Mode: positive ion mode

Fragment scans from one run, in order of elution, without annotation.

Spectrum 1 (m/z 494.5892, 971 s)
mz = np.array([89.0626, 140.0714, 211.1217, 217.0865, 242.2888, 268.3026, 270.3172, 283.1740, 291.8776, 296.3353, 298.3481, 320.8255, 321.8326, 328.1023, 336.2546, 341.0657, 351.8622, 374.8120, 395.3333, 435.1044, 479.3986, 492.1214])
intensity = np.array([12, 12, 11, 12, 43, 30, 100, 41, 13, 17, 26, 11, 12, 11, 12, 20, 12, 14, 11, 17, 12, 12])

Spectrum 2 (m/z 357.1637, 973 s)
mz = np.array([91.0538, 93.0650, 97.0980, 104.0796, 132.9852, 149.0952, 153.1278, 162.0611, 195.0384, 198.0990, 241.1012, 260.0251, 264.0121, 324.1684, 327.0424, 329.2707, 340.1960, 355.0540, 355.1396, 355.1562, 355.2283, 355.2397])
intensity = np.array([100, 29, 32, 32, 27, 31, 28, 30, 43, 31, 30, 36, 26, 27, 51, 27, 43, 28, 45, 52, 36, 28])

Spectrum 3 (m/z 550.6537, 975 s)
mz = np.array([87.0402, 107.0855, 179.1535, 197.0981, 276.2593, 285.0192, 298.3444, 298.3704, 299.3445, 299.3631, 305.1488, 306.1388, 316.1866, 331.2348, 381.0526, 387.3296, 399.1064, 469.1176, 496.8156, 512.0254, 548.4330, 548.6119])
intensity = np.array([15, 15, 15, 18, 25, 15, 100, 32, 23, 24, 15, 31, 20, 15, 21, 16, 15, 15, 16, 15, 15, 17])

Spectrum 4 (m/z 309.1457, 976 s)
mz = np.array([86.0944, 103.0639, 119.1038, 141.0987, 149.0242, 150.0218, 151.0982, 151.1151, 158.0830, 161.1251, 175.1154, 210.0776, 212.1595, 217.1723, 219.1711, 233.1199, 241.8124, 242.2530, 245.2309, 255.0016, 263.1447, 307.2060])
intensity = np.array([29, 25, 25, 25, 100, 49, 28, 28, 29, 26, 19, 36, 29, 30, 25, 24, 28, 28, 34, 32, 29, 23])

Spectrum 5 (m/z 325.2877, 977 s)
mz = np.array([87.1116, 90.9798, 116.9816, 117.1107, 123.9400, 133.0858, 142.9403, 151.1227, 160.9502, 161.0979, 196.1753, 209.1933, 219.0601, 226.0848, 234.0464, 265.1176, 279.0949, 288.1751, 304.1121, 305.9650, 308.1055, 311.0656])
intensity = np.array([36, 24, 32, 41, 30, 21, 68, 37, 34, 29, 33, 29, 24, 33, 27, 23, 100, 33, 27, 26, 23, 22])

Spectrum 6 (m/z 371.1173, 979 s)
mz = np.array([129.0585, 129.0898, 158.9658, 177.0941, 213.8777, 254.2468, 267.0754, 268.0544, 268.9795, 283.0276, 300.2722, 355.0677, 355.1232, 357.0616, 368.3967, 368.4347, 369.2081, 369.2251, 369.2905, 369.3817, 369.4215, 369.4353])
intensity = np.array([15, 13, 16, 17, 17, 14, 15, 17, 27, 17, 14, 49, 16, 16, 15, 100, 17, 21, 24, 17, 44, 52])

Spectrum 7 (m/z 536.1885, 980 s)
mz = np.array([133.0849, 140.0659, 167.0576, 168.0591, 177.1145, 199.1329, 221.1443, 232.1442, 283.0311, 297.0837, 298.3513, 299.0616, 299.0950, 300.0645, 301.0602, 344.9843, 359.0310, 415.0422, 503.1124, 504.1145, 505.1044, 519.1501])
intensity = np.array([7, 7, 29, 8, 9, 8, 7, 9, 10, 9, 8, 100, 14, 18, 15, 14, 9, 15, 40, 20, 11, 8])

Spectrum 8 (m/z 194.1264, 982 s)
mz = np.array([81.0707, 83.0607, 89.0366, 90.0433, 91.0562, 93.0621, 94.0734, 105.0329, 105.0723, 105.0816, 107.0509, 107.0713, 115.0556, 123.9656, 133.0654, 133.0964, 135.0439, 175.1539, 176.1136, 177.1063, 178.0488, 192.1375])
intensity = np.array([12, 9, 11, 10, 23, 9, 10, 10, 55, 11, 53, 9, 16, 12, 38, 14, 100, 10, 8, 9, 10, 10])

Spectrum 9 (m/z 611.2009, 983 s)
mz = np.array([167.0538, 167.0855, 204.1515, 239.0981, 239.1217, 240.0980, 285.0056, 297.0857, 299.0652, 301.0619, 355.0707, 356.0719, 357.0724, 372.1054, 373.1266, 374.0835, 415.1248, 418.9915, 442.1370, 577.1492, 609.4833, 611.1918])
intensity = np.array([24, 13, 10, 39, 19, 12, 15, 12, 64, 10, 100, 56, 32, 11, 12, 11, 10, 16, 10, 14, 11, 42])

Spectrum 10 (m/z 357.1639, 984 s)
mz = np.array([103.0737, 103.0825, 127.1509, 142.9339, 151.1001, 155.0737, 181.1609, 187.1373, 195.0598, 195.1432, 211.1707, 239.0377, 283.2130, 292.1183, 313.0343, 327.0468, 327.0598, 341.0649, 355.1522, 355.1850, 355.2981, 355.3119])
intensity = np.array([21, 8, 8, 9, 10, 8, 8, 9, 8, 8, 8, 8, 10, 8, 8, 13, 21, 14, 100, 13, 9, 9])

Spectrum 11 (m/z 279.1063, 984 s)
mz = np.array([81.0638, 96.0075, 121.1035, 128.0658, 129.0811, 141.0714, 148.9989, 149.0247, 149.0685, 150.0219, 150.0317, 152.0618, 153.0900, 171.0393, 173.0523, 173.0654, 186.0228, 201.0479, 217.8948, 219.0588, 219.0873, 220.0593])
intensity = np.array([4, 5, 5, 11, 5, 12, 5, 100, 8, 7, 5, 4, 4, 12, 15, 7, 4, 20, 4, 65, 10, 9])

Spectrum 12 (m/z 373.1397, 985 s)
mz = np.array([87.0459, 95.0977, 120.9587, 152.1576, 167.0350, 168.0733, 179.0327, 197.1199, 205.1085, 213.8911, 238.2242, 253.2096, 253.2205, 257.0542, 259.1890, 284.0690, 357.0616, 357.1556, 357.1831, 358.1442, 371.1275, 371.3526])
intensity = np.array([45, 32, 22, 23, 27, 27, 20, 20, 20, 22, 20, 81, 100, 23, 23, 23, 20, 53, 20, 23, 51, 21])

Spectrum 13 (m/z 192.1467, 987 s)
mz = np.array([79.0545, 89.0366, 91.0543, 93.0370, 103.0554, 105.0697, 105.1067, 106.0646, 106.9952, 107.0317, 107.0493, 117.0577, 131.0714, 133.0655, 133.1052, 134.0695, 135.0470, 135.0764, 136.0496, 170.8232, 176.0702, 190.1566])
intensity = np.array([11, 10, 8, 10, 13, 76, 6, 5, 5, 5, 15, 7, 6, 82, 6, 9, 100, 8, 9, 6, 15, 10])

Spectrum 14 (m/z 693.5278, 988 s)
mz = np.array([87.0427, 88.0456, 115.0778, 117.0892, 175.1353, 176.1379, 256.1882, 273.2044, 284.7107, 285.7046, 290.7255, 291.0336, 313.7225, 322.7203, 333.1656, 337.2207, 342.7570, 353.2017, 357.1502, 470.3378, 493.3448, 674.0111])
intensity = np.array([58, 26, 49, 42, 57, 31, 51, 25, 71, 26, 36, 31, 42, 25, 25, 26, 82, 25, 100, 25, 30, 27])

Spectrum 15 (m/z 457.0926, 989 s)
mz = np.array([109.0988, 111.0470, 120.9688, 133.0884, 136.0639, 197.1586, 198.1443, 200.1468, 223.1093, 266.1481, 269.1458, 315.1803, 317.8056, 357.1501, 363.2217, 373.1259, 374.1335, 376.1261, 396.1373, 415.1351, 429.1060, 441.3485])
intensity = np.array([33, 37, 34, 61, 33, 38, 36, 38, 36, 39, 36, 36, 38, 100, 100, 74, 53, 38, 55, 63, 63, 34])

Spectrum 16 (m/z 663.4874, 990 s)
mz = np.array([87.0450, 162.0319, 221.1450, 253.2140, 277.9360, 281.2380, 335.1685, 343.2523, 355.1553, 357.7706, 383.1418, 423.2203, 438.8340, 439.2068, 440.2172, 495.2720, 496.2712, 549.4395, 584.4678, 607.3955, 650.4388, 663.4960])
intensity = np.array([18, 12, 11, 14, 14, 11, 12, 11, 16, 12, 25, 13, 12, 74, 14, 100, 29, 12, 11, 25, 13, 19])

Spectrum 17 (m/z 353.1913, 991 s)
mz = np.array([103.0685, 103.0775, 119.0721, 139.1092, 143.1207, 151.0963, 158.1119, 159.1067, 163.1269, 163.1367, 165.9920, 176.0811, 195.1176, 203.0746, 252.1422, 266.2055, 293.1763, 299.1724, 301.2173, 333.1963, 350.8293, 351.2682])
intensity = np.array([17, 100, 15, 12, 16, 12, 13, 11, 13, 12, 13, 18, 14, 14, 11, 12, 14, 12, 11, 15, 14, 15])

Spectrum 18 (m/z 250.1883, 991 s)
mz = np.array([82.9463, 83.0705, 97.0649, 106.9667, 108.9054, 127.0853, 130.0499, 136.0585, 143.0621, 161.0707, 196.9669, 197.1156, 201.1486, 207.9884, 213.1574, 220.0831, 223.9779, 230.1959, 241.9887, 248.2390, 250.1854, 250.1902])
intensity = np.array([20, 20, 20, 17, 21, 16, 28, 17, 20, 17, 96, 14, 19, 14, 18, 16, 32, 20, 100, 20, 41, 28])

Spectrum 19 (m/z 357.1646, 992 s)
mz = np.array([104.0531, 104.0781, 113.0937, 148.1211, 160.2015, 171.0474, 186.0332, 188.1522, 241.1797, 258.1992, 267.0279, 275.1689, 283.1796, 298.0746, 319.0869, 324.3173, 328.2105, 336.9372, 338.3400, 339.3130, 341.0702, 355.1518])
intensity = np.array([47, 36, 38, 58, 35, 35, 43, 54, 36, 36, 39, 42, 45, 54, 38, 38, 51, 47, 65, 54, 100, 72])

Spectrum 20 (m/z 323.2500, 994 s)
mz = np.array([89.0627, 90.9769, 98.9838, 107.0855, 123.1301, 133.0487, 135.0871, 149.0336, 193.0404, 195.9289, 199.1324, 200.1078, 205.0997, 206.0699, 211.9946, 221.1359, 223.0316, 230.0845, 270.8916, 279.0806, 279.0934, 307.0585])
intensity = np.array([42, 42, 100, 42, 30, 38, 43, 45, 26, 38, 35, 49, 29, 39, 29, 48, 29, 49, 42, 42, 35, 36])

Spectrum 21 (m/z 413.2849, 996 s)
mz = np.array([107.9697, 115.0459, 171.0083, 173.0988, 175.1140, 189.0172, 191.1154, 215.1467, 271.1578, 279.1042, 287.2007, 301.1174, 301.1432, 302.1393, 302.1664, 319.1716, 342.1840, 357.1535, 359.3243, 373.1212, 395.3283, 411.3251])
intensity = np.array([7, 5, 14, 7, 7, 10, 7, 5, 11, 7, 7, 6, 100, 16, 9, 6, 7, 17, 6, 11, 8, 35])

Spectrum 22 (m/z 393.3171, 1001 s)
mz = np.array([85.1015, 113.1339, 117.0928, 121.0294, 127.1475, 149.0246, 150.0282, 150.0432, 151.0339, 167.0361, 183.2124, 193.1439, 241.2560])
intensity = np.array([5, 6, 4, 4, 4, 100, 10, 2, 2, 20, 11, 2, 5])

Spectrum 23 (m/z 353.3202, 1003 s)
mz = np.array([87.0416, 103.0756, 104.0672, 119.0754, 135.0818, 143.0841, 143.1115, 155.1081, 155.9730, 175.1581, 189.1678, 196.0853, 196.1218, 200.8622, 311.1251, 311.1953, 317.8303, 319.2373, 333.1740, 336.1705, 340.8996, 351.2080])
intensity = np.array([71, 100, 71, 37, 53, 51, 78, 37, 69, 59, 57, 55, 51, 37, 51, 47, 63, 37, 43, 71, 45, 55])

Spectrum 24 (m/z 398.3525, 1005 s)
mz = np.array([85.0282, 93.0695, 109.1052, 120.9739, 156.1106, 175.0163, 177.1104, 207.9840, 221.1450, 271.1310, 274.2733, 305.0313, 318.3108, 357.1506, 357.1740, 358.1543, 359.1824, 367.8417, 375.1632, 379.1158, 396.1300, 396.3127])
intensity = np.array([7, 13, 6, 6, 8, 13, 6, 7, 6, 7, 8, 6, 6, 100, 16, 9, 13, 8, 23, 7, 17, 13])

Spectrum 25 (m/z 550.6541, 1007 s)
mz = np.array([91.0558, 107.0840, 123.1177, 143.1152, 177.1105, 217.1047, 255.2364, 298.3496, 298.3740, 307.1407, 323.1489, 331.2433, 335.1624, 336.1780, 353.1833, 381.0497, 381.0647, 414.2823, 416.1028, 470.3407, 494.3859, 548.6143])
intensity = np.array([11, 11, 12, 13, 12, 12, 11, 100, 15, 19, 20, 12, 25, 14, 18, 13, 13, 19, 18, 14, 11, 19])

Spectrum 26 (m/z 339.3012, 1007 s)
mz = np.array([95.0858, 118.9351, 122.1063, 127.1682, 131.0645, 146.9664, 150.1589, 152.0651, 157.0838, 163.1523, 181.0765, 193.0149, 195.0749, 237.9007, 256.2572, 281.1790, 293.1764, 296.2933, 303.2106, 321.3276, 337.2380, 337.2717])
intensity = np.array([89, 42, 36, 33, 53, 41, 36, 100, 52, 38, 50, 39, 35, 33, 39, 41, 39, 35, 35, 39, 41, 42])

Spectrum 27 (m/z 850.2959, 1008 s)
mz = np.array([223.0705, 225.0465, 226.0471, 299.0633, 299.0959, 300.0667, 355.0711, 356.0710, 357.0697, 359.0352, 359.0584, 371.1043, 371.1264, 372.1086, 373.0784, 373.0937, 389.1155, 429.0958, 445.1248, 519.1329, 815.2283, 816.2160])
intensity = np.array([10, 15, 9, 64, 13, 20, 100, 18, 33, 33, 9, 64, 12, 28, 21, 23, 9, 10, 32, 9, 11, 11])

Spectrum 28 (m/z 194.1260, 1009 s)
mz = np.array([77.0388, 79.0627, 89.0403, 91.0543, 91.0631, 103.0580, 104.0648, 105.0712, 105.0988, 106.0775, 107.0497, 108.0517, 133.0651, 133.1004, 134.0684, 135.0445, 135.0720, 136.0479, 141.0715, 178.1551, 192.1394])
intensity = np.array([4, 3, 6, 2, 2, 4, 4, 37, 3, 4, 45, 9, 47, 4, 11, 100, 7, 9, 2, 2, 18])

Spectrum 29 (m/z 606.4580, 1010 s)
mz = np.array([87.0440, 117.0906, 175.1334, 203.1279, 233.1799, 239.0946, 253.1813, 261.1706, 274.8784, 284.7073, 291.2161, 313.7195, 313.7290, 342.7543, 349.2584, 355.0719, 377.2493, 389.2920, 395.2653, 396.2608, 399.1778, 439.0969])
intensity = np.array([60, 33, 96, 88, 83, 38, 33, 51, 33, 87, 57, 46, 51, 65, 42, 50, 36, 35, 79, 35, 45, 100])

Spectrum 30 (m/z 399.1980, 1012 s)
mz = np.array([81.0652, 105.0690, 133.1000, 142.9486, 199.1022, 208.0215, 216.0999, 240.8874, 295.2613, 296.2169, 298.2438, 332.9394, 357.1522, 357.1810, 358.1546, 375.1916, 385.0796, 397.2472, 397.2930, 397.3300, 397.3668, 397.3845])
intensity = np.array([4, 5, 4, 4, 4, 4, 4, 4, 4, 4, 4, 4, 36, 7, 5, 4, 4, 4, 6, 100, 7, 5])

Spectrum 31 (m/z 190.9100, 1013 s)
mz = np.array([79.0540, 89.0389, 89.0478, 90.0473, 90.0564, 91.0550, 103.0553, 104.0617, 105.0697, 106.0734, 107.0489, 108.9055, 118.0434, 122.0392, 133.0652, 134.0721, 135.0477, 146.0917])
intensity = np.array([4, 9, 3, 8, 2, 2, 10, 2, 73, 7, 3, 3, 3, 3, 100, 3, 4, 2])

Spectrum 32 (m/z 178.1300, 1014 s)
mz = np.array([91.0535, 91.0598, 95.0649, 108.0795, 108.9055, 115.0525, 119.0514, 120.0580, 133.0682, 133.0823, 134.0926, 165.8619, 175.1115])
intensity = np.array([100, 80, 29, 26, 11, 24, 71, 11, 21, 22, 14, 7, 19])

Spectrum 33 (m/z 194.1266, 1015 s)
mz = np.array([89.0398, 90.0467, 105.0710, 107.0495, 108.0533, 133.0662, 134.0677, 134.0700, 135.0453, 136.0498, 192.1387])
intensity = np.array([3, 2, 22, 39, 6, 25, 2, 3, 100, 9, 6])

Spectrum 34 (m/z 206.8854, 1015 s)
mz = np.array([77.0382, 78.0532, 81.0583, 91.0543, 103.0562, 104.0672, 105.0756, 107.0543, 107.0745, 121.0648, 147.0444, 147.0811, 147.1205, 149.0606, 149.1140, 150.0726, 159.0990, 160.0989, 165.0703, 181.0642, 190.0933, 192.1079])
intensity = np.array([6, 5, 5, 9, 18, 5, 12, 10, 4, 5, 5, 20, 3, 100, 4, 4, 4, 5, 5, 3, 6, 7])

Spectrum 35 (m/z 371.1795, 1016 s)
mz = np.array([74.0961, 90.9754, 107.9745, 133.0046, 140.0714, 141.0515, 154.0841, 157.0282, 158.9639, 162.9979, 165.0703, 184.8929, 202.9438, 242.8515, 268.3027, 268.9199, 284.8462, 308.0358, 340.0523, 352.1611, 369.1141, 369.1673])
intensity = np.array([89, 78, 71, 84, 64, 67, 73, 64, 69, 91, 69, 62, 76, 76, 67, 62, 76, 62, 100, 67, 69, 98])

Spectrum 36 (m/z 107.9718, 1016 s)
mz = np.array([81.0335, 82.4397, 91.0923])
intensity = np.array([30, 18, 100])

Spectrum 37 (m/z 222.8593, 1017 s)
mz = np.array([77.0389, 79.0552, 89.0406, 90.0472, 91.0549, 92.0597, 93.0703, 95.0505, 102.0461, 103.0544, 107.0495, 118.0421, 119.0497, 120.0563, 121.0658, 122.0673, 135.0461, 163.0404, 165.0555, 165.0805, 166.0593, 178.1245])
intensity = np.array([4, 7, 2, 2, 63, 4, 60, 4, 2, 8, 4, 3, 15, 3, 46, 3, 4, 10, 100, 4, 7, 5])

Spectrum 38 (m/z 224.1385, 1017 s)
mz = np.array([77.0390, 79.0545, 91.0543, 92.0625, 93.0705, 94.0747, 95.0514, 103.0541, 116.9729, 119.0506, 120.0593, 121.0650, 122.0672, 132.9674, 133.9779, 139.9898, 148.9646, 161.9709, 165.0559, 166.0585, 177.9567, 179.9796])
intensity = np.array([9, 5, 47, 5, 73, 5, 4, 7, 7, 14, 4, 44, 4, 6, 4, 5, 4, 6, 100, 18, 7, 6])

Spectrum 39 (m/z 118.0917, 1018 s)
mz = np.array([74.9352, 75.9377, 75.9524, 76.9374, 77.9329, 83.9280, 88.0055, 91.0499, 92.9499, 93.9428, 94.9426, 98.0507, 105.0394, 105.1334, 106.0205, 115.9634])
intensity = np.array([22, 30, 10, 20, 25, 21, 33, 22, 20, 28, 19, 25, 78, 13, 29, 100])

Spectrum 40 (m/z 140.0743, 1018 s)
mz = np.array([76.9334, 95.0112, 99.9333, 102.9567, 106.0142, 109.1100, 112.0397, 112.9636, 115.9648, 116.9724, 117.9445, 118.9670, 118.9836, 121.0480, 123.0249, 125.0452, 130.9842, 131.9739, 132.9700, 133.9749, 135.9563, 135.9669])
intensity = np.array([15, 11, 13, 30, 14, 18, 12, 10, 67, 100, 37, 34, 11, 14, 10, 12, 23, 12, 17, 49, 29, 25])

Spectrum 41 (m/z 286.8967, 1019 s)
mz = np.array([84.9561, 208.9003, 215.8949, 220.9027, 225.8860, 225.8952, 228.8922, 229.8954, 234.8923, 234.9029, 237.9218, 242.8945, 243.9286, 252.9311, 258.8893, 261.8898, 265.9024, 270.9267, 279.9061, 280.8928, 281.9001, 283.8860])
intensity = np.array([32, 36, 42, 38, 61, 40, 47, 51, 59, 51, 36, 40, 36, 33, 100, 34, 39, 32, 31, 39, 34, 45])

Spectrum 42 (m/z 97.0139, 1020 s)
mz = np.array([72.9365, 84.9450, 87.0016, 89.9403, 90.9487, 92.9529, 95.0112, 97.0114])
intensity = np.array([72, 23, 100, 21, 68, 33, 31, 65])

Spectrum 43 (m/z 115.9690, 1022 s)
mz = np.array([72.9384, 72.9476, 73.9407, 74.9365, 75.9270, 85.0071, 90.9478, 92.9476, 93.9532, 94.9441, 99.9516, 104.0188, 104.9545, 109.0109, 109.9913, 110.9867, 113.9646, 114.0432])
intensity = np.array([73, 37, 17, 19, 23, 19, 100, 33, 12, 28, 24, 30, 25, 22, 20, 40, 50, 48])

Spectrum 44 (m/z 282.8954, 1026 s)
mz = np.array([147.0593, 155.9864, 178.1204, 203.9483, 208.8871, 209.8927, 224.8788, 224.9011, 226.8949, 231.8942, 232.9098, 236.8802, 248.8821, 249.9177, 253.8848, 254.8857, 254.9022, 257.9055, 259.8957, 259.9207, 278.8722, 282.8953])
intensity = np.array([23, 23, 21, 20, 30, 39, 58, 29, 100, 79, 22, 37, 30, 42, 30, 23, 32, 27, 46, 25, 36, 34])

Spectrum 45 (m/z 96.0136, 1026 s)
mz = np.array([79.0627, 89.9083, 90.9463, 96.0103])
intensity = np.array([43, 15, 35, 100])

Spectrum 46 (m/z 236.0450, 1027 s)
mz = np.array([97.0031, 125.0048, 135.9461, 148.0318, 152.9953, 153.9540, 153.9737, 158.9697, 161.0630, 162.9705, 164.9739, 164.9832, 175.9877, 176.9837, 188.9511, 191.0045, 194.9976, 200.0003, 208.8816, 211.9439, 219.0375, 219.8811])
intensity = np.array([10, 11, 10, 11, 9, 20, 13, 17, 19, 17, 16, 22, 10, 100, 10, 18, 16, 24, 17, 12, 11, 19])

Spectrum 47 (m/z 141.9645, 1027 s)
mz = np.array([83.9295, 84.9605, 84.9704, 85.9482, 90.9550, 101.9480, 106.0158, 106.9494, 113.9657, 115.9649, 117.9451, 118.9435, 118.9552, 119.9507, 120.9537, 126.9473, 130.9699, 130.9909, 131.9747, 134.9982, 136.9560, 138.9612])
intensity = np.array([71, 23, 21, 23, 23, 23, 26, 19, 42, 42, 27, 21, 25, 23, 20, 17, 17, 20, 100, 24, 70, 18])

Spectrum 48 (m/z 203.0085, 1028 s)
mz = np.array([84.9610, 90.9607, 100.9759, 107.9500, 113.9661, 120.9584, 131.9727, 132.9605, 133.9757, 135.0231, 135.9684, 136.9515, 136.9951, 140.9842, 148.9784, 148.9951, 158.9832, 159.9689, 164.9818, 165.9487, 178.0024, 180.9808])
intensity = np.array([100, 34, 30, 58, 29, 25, 38, 39, 26, 25, 45, 36, 30, 25, 39, 82, 36, 86, 24, 27, 46, 79])

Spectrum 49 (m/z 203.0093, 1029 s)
mz = np.array([107.9507, 116.9721, 117.9381, 118.9443, 129.9613, 131.9779, 132.9684, 132.9800, 133.9766, 136.9541, 146.9588, 148.9886, 149.9738, 154.9639, 155.9742, 159.9679, 160.9705, 162.9652, 176.9878, 177.9838, 178.9804, 194.9958])
intensity = np.array([46, 40, 34, 39, 34, 97, 53, 61, 33, 98, 31, 52, 34, 47, 70, 92, 34, 62, 100, 32, 49, 38])

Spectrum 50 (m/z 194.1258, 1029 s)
mz = np.array([77.0391, 77.0476, 79.0586, 90.0492, 101.9403, 103.9532, 104.0586, 107.0507, 107.0618, 110.9067, 123.9665, 123.9793, 131.9791, 133.0681, 135.0424, 136.0438, 136.0693, 148.9794, 149.9657, 164.9779, 176.0690, 192.1391])
intensity = np.array([22, 12, 13, 12, 14, 14, 26, 36, 16, 16, 45, 14, 15, 24, 100, 58, 15, 15, 19, 14, 14, 42])

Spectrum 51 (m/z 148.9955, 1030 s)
mz = np.array([72.9384, 84.9379, 88.9067, 90.9050, 91.0543, 92.9086, 92.9470, 95.0261, 102.9490, 107.9284, 108.9151, 110.9341, 112.0494, 116.9734, 118.9619, 119.9473, 123.9652, 124.9699, 127.9462, 131.9616, 132.9605, 138.0370])
intensity = np.array([11, 13, 19, 77, 17, 12, 11, 13, 15, 9, 17, 17, 16, 14, 17, 19, 100, 16, 14, 9, 16, 23])

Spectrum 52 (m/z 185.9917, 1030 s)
mz = np.array([113.9648, 116.9742, 117.9738, 118.9719, 131.9756, 132.9552, 132.9700, 133.9749, 143.9606, 146.9609, 148.9669, 150.9560, 150.9798, 151.9783, 153.9587, 154.9938, 155.9749, 157.9715, 159.9732, 162.9751, 179.0266, 179.9824])
intensity = np.array([27, 45, 28, 30, 40, 26, 45, 52, 40, 27, 100, 71, 33, 41, 25, 25, 25, 25, 54, 56, 28, 40])

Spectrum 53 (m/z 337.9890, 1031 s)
mz = np.array([154.0892, 197.8963, 198.8946, 198.8992, 213.8896, 215.9019, 226.8964, 237.8807, 239.9315, 254.8518, 254.8925, 255.8948, 264.8965, 272.8614, 274.8554, 276.8771, 276.8959, 280.9019, 294.9107, 295.9197, 298.8750, 316.1705])
intensity = np.array([28, 31, 47, 59, 47, 25, 62, 28, 28, 33, 100, 27, 24, 61, 56, 25, 27, 26, 66, 70, 57, 27])

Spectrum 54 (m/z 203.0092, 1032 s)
mz = np.array([90.9486, 108.9568, 113.9650, 115.9804, 120.9621, 131.9736, 132.9650, 132.9925, 134.9578, 136.9533, 136.9932, 141.9602, 148.9805, 148.9927, 149.9855, 150.9900, 154.9665, 159.9746, 167.0024, 176.9842, 180.9789, 182.9850])
intensity = np.array([50, 29, 67, 31, 33, 80, 35, 85, 29, 88, 32, 38, 44, 53, 34, 33, 67, 100, 42, 64, 47, 34])

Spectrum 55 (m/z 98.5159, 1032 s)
mz = np.array([84.9478, 87.0064, 89.8706, 90.9463, 95.8876, 96.0091])
intensity = np.array([38, 88, 29, 70, 38, 100])

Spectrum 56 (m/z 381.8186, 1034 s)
mz = np.array([154.0908, 180.8886, 208.8856, 209.8981, 213.8809, 226.8945, 226.9135, 227.9010, 254.8917, 277.9039, 287.8424, 295.9159, 298.8823, 301.8079, 314.8246, 321.8972, 336.7992, 337.9703, 340.8912, 345.9009, 354.8145, 371.6744])
intensity = np.array([24, 22, 18, 20, 17, 100, 30, 21, 19, 19, 23, 27, 39, 19, 16, 24, 60, 24, 22, 16, 35, 21])

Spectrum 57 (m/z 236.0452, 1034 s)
mz = np.array([90.9478, 106.9898, 108.9618, 125.0033, 132.9964, 135.9754, 136.9464, 136.9556, 148.9902, 153.9557, 158.9762, 166.9995, 176.9857, 176.9999, 177.0530, 177.9846, 178.9986, 194.9949, 195.0156, 195.0471, 195.9953, 199.9954])
intensity = np.array([10, 9, 7, 16, 14, 7, 12, 19, 17, 13, 20, 7, 100, 14, 7, 11, 16, 24, 8, 6, 10, 7])

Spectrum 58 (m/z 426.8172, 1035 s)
mz = np.array([198.8993, 215.9020, 226.8939, 226.9144, 254.8866, 287.8307, 301.8127, 302.8286, 303.8312, 305.8435, 307.8534, 314.8284, 315.8316, 320.8463, 330.8200, 335.8418, 336.8023, 354.8179, 356.8179, 381.8044, 401.8111, 403.8585])
intensity = np.array([28, 51, 67, 24, 43, 35, 56, 40, 31, 30, 24, 63, 24, 24, 44, 26, 29, 100, 51, 50, 32, 26])

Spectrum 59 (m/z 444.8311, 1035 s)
mz = np.array([168.0773, 226.8954, 229.9940, 232.9145, 252.8840, 269.8597, 287.8343, 302.8217, 310.8438, 315.9365, 330.8177, 354.8022, 354.8165, 355.8482, 357.1052, 362.8062, 374.7886, 379.7253, 381.8029, 382.9887, 401.0857, 426.7961])
intensity = np.array([32, 75, 29, 30, 37, 35, 40, 57, 53, 33, 59, 66, 51, 42, 36, 33, 29, 34, 100, 34, 36, 47])

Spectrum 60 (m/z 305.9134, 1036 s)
mz = np.array([194.9458, 197.8945, 198.8988, 213.8924, 213.9293, 214.8965, 215.9037, 215.9165, 217.9085, 221.9140, 225.8802, 226.8968, 226.9190, 238.0779, 249.9158, 253.8811, 254.8943, 255.8847, 282.8848, 284.8991, 295.9114, 298.8932])
intensity = np.array([13, 11, 23, 19, 9, 18, 48, 8, 8, 9, 9, 100, 8, 9, 8, 44, 28, 23, 27, 12, 8, 10])
